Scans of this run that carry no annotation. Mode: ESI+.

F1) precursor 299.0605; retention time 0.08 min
69.070   58% / 71.085   83% / 85.101   58% / 97.101   70% / 103.075   100% / 107.937   52% / 122.071   60% / 211.149   44% / 226.948   51% / 239.143   69% / 253.158   72% / 253.194   73% / 281.116   69% / 281.153   75%

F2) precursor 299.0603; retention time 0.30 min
71.086   83% / 83.085   58% / 85.101   40% / 95.085   67% / 103.075   100% / 109.101   63% / 117.091   73% / 197.131   57% / 213.041   38% / 243.211   38% / 253.159   52% / 266.319   40% / 271.168   73% / 281.156   52%

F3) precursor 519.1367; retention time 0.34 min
149.045   13% / 167.055   39% / 172.793   6% / 225.045   6% / 239.097   9% / 248.983   8% / 281.053   12% / 299.061   100% / 323.937   6% / 328.716   7% / 344.979   18% / 359.031   12% / 415.039   11% / 508.445   6%

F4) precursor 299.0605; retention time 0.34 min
71.085   68% / 83.085   64% / 85.101   58% / 95.085   82% / 103.075   100% / 117.091   64% / 155.086   54% / 183.115   44% / 211.111   80% / 211.147   66% / 239.105   66% / 253.122   46% / 253.194   97% / 280.858   41%

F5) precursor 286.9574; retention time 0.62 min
76.108   10% / 80.047   9% / 90.976   20% / 95.885   10% / 172.959   12% / 177.067   39% / 208.963   23% / 212.258   9% / 218.983   10% / 247.120   11% / 258.152   11% / 258.929   12% / 276.939   100%

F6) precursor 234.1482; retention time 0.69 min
216.102   1% / 216.137   1% / 234.149   100%

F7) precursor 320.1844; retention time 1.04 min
274.107   1% / 274.121   1% / 297.129   3% / 302.105   1% / 302.144   1% / 303.096   1% / 303.133   1% / 320.185   100%

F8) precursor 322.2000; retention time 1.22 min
196.007   1% / 276.089   1% / 278.059   2% / 278.158   1% / 294.101   1% / 304.078   1% / 304.123   2% / 304.161   1% / 305.115   1% / 322.203   100%

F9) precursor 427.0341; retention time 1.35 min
212.055   2% / 213.087   2% / 241.119   2% / 244.081   5% / 257.077   3% / 269.113   65% / 271.128   26% / 283.130   3% / 285.108   6% / 299.123   13% / 300.131   5% / 409.118   2% / 412.015   3% / 427.035   100%

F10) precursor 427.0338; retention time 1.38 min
203.079   2% / 212.055   2% / 213.087   2% / 241.118   3% / 244.080   4% / 257.075   2% / 269.113   68% / 271.128   28% / 283.129   2% / 285.108   5% / 299.123   10% / 300.131   5% / 409.121   3% / 427.035   100%

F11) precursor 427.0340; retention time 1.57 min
212.055   3% / 213.087   3% / 239.102   2% / 241.118   3% / 244.081   4% / 253.118   2% / 257.075   3% / 269.113   69% / 271.128   27% / 283.128   3% / 285.107   5% / 299.123   10% / 300.131   5% / 427.035   100%

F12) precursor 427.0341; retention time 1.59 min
212.055   2% / 213.087   3% / 241.118   4% / 244.081   4% / 253.118   2% / 257.077   2% / 269.113   68% / 271.128   26% / 283.129   3% / 285.108   5% / 299.123   10% / 300.132   4% / 412.012   2% / 427.035   100%

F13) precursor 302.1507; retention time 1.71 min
86.096   1% / 302.152   100%

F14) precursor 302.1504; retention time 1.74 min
86.096   1% / 302.152   100%

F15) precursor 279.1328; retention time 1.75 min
147.091   2% / 149.023   1% / 163.086   7% / 217.097   1% / 233.092   1% / 233.130   2% / 234.112   1% / 235.145   2% / 247.107   6% / 261.089   3% / 261.123   13% / 261.159   2% / 262.106   2% / 279.135   100%

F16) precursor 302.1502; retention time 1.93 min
86.096   1% / 284.187   1% / 302.150   100%

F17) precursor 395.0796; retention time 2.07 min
150.975   28% / 185.092   3% / 200.115   2% / 230.089   3% / 244.105   8% / 245.113   100% / 259.128   5% / 315.158   3% / 331.128   2% / 349.140   2% / 359.123   3% / 363.054   10% / 377.134   8% / 395.082   40%

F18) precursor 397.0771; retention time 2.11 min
152.973   26% / 185.091   3% / 200.116   2% / 230.089   2% / 244.105   7% / 245.113   100% / 247.119   2% / 259.128   5% / 315.155   5% / 351.117   2% / 365.052   9% / 379.107   3% / 379.153   3% / 397.077   40%

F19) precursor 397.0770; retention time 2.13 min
152.973   28% / 185.091   2% / 200.115   2% / 230.090   2% / 244.105   7% / 245.113   100% / 259.128   5% / 315.155   4% / 351.116   2% / 361.138   2% / 365.052   8% / 379.110   4% / 379.152   3% / 397.076   41%

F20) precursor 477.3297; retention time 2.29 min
65.894   5% / 65.906   4% / 79.929   4% / 90.068   5% / 210.892   4% / 238.014   5% / 249.157   66% / 250.160   100% / 251.163   77% / 286.023   5% / 346.138   5% / 431.146   9% / 441.128   6% / 459.139   19%

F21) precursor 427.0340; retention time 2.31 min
208.169   4% / 212.055   3% / 220.132   4% / 241.118   3% / 244.081   5% / 257.076   4% / 269.113   66% / 271.128   30% / 283.128   3% / 285.107   6% / 299.123   12% / 300.131   5% / 330.206   5% / 427.035   100%

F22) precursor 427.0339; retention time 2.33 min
208.169   4% / 212.054   3% / 220.133   6% / 241.118   4% / 244.081   5% / 269.113   74% / 271.128   27% / 275.123   3% / 283.126   3% / 285.107   5% / 299.123   13% / 300.131   5% / 330.205   7% / 427.035   100%

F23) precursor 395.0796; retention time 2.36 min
150.975   25% / 185.091   2% / 200.115   2% / 230.089   2% / 244.105   7% / 245.113   100% / 259.129   5% / 315.155   3% / 331.127   2% / 349.142   2% / 359.123   2% / 363.055   8% / 377.132   6% / 395.081   42%

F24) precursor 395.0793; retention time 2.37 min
150.975   26% / 185.092   3% / 200.115   2% / 230.090   2% / 244.105   8% / 245.113   100% / 259.129   5% / 315.156   4% / 331.129   2% / 349.139   2% / 363.054   9% / 377.133   6% / 377.171   2% / 395.081   41%

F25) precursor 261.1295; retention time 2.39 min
86.096   1% / 233.129   1% / 243.081   1% / 243.114   1% / 243.177   1% / 261.130   100%

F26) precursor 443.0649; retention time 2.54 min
72.057   8% / 185.092   37% / 186.099   2% / 198.961   64% / 200.115   2% / 213.087   2% / 230.090   2% / 244.105   39% / 245.113   100% / 259.129   5% / 284.136   2% / 315.155   9% / 425.147   2% / 443.061   8%

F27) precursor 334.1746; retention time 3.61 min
221.092   3% / 228.065   2% / 244.098   1% / 288.090   2% / 288.126   2% / 306.131   1% / 315.133   1% / 316.085   1% / 316.122   4% / 316.160   4% / 316.191   2% / 317.115   1% / 317.151   1% / 334.174   100%

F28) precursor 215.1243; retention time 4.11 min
143.086   1% / 145.100   1% / 157.049   1% / 159.080   1% / 159.117   1% / 169.100   1% / 171.116   1% / 173.059   1% / 173.096   1% / 187.074   2% / 187.111   2% / 197.095   1% / 215.125   100%

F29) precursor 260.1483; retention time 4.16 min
96.078   1% / 114.089   100% / 114.097   17% / 129.052   3% / 132.100   2% / 147.065   2% / 201.112   2% / 206.117   2% / 214.143   7% / 224.128   6% / 232.095   1% / 242.079   2% / 242.138   11% / 260.144   3%

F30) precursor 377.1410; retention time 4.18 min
243.085   3% / 285.113   1% / 313.111   1% / 317.110   1% / 319.136   11% / 331.125   2% / 331.163   1% / 341.137   1% / 345.108   1% / 345.145   2% / 349.143   1% / 359.119   3% / 359.161   3% / 377.139   100%

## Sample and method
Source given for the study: environmental samples
Instrument: LTQ Orbitrap Elite
Extract: solid phase extraction, PPL 200 mg
Material: bulk seawater dissolved organic matter
Data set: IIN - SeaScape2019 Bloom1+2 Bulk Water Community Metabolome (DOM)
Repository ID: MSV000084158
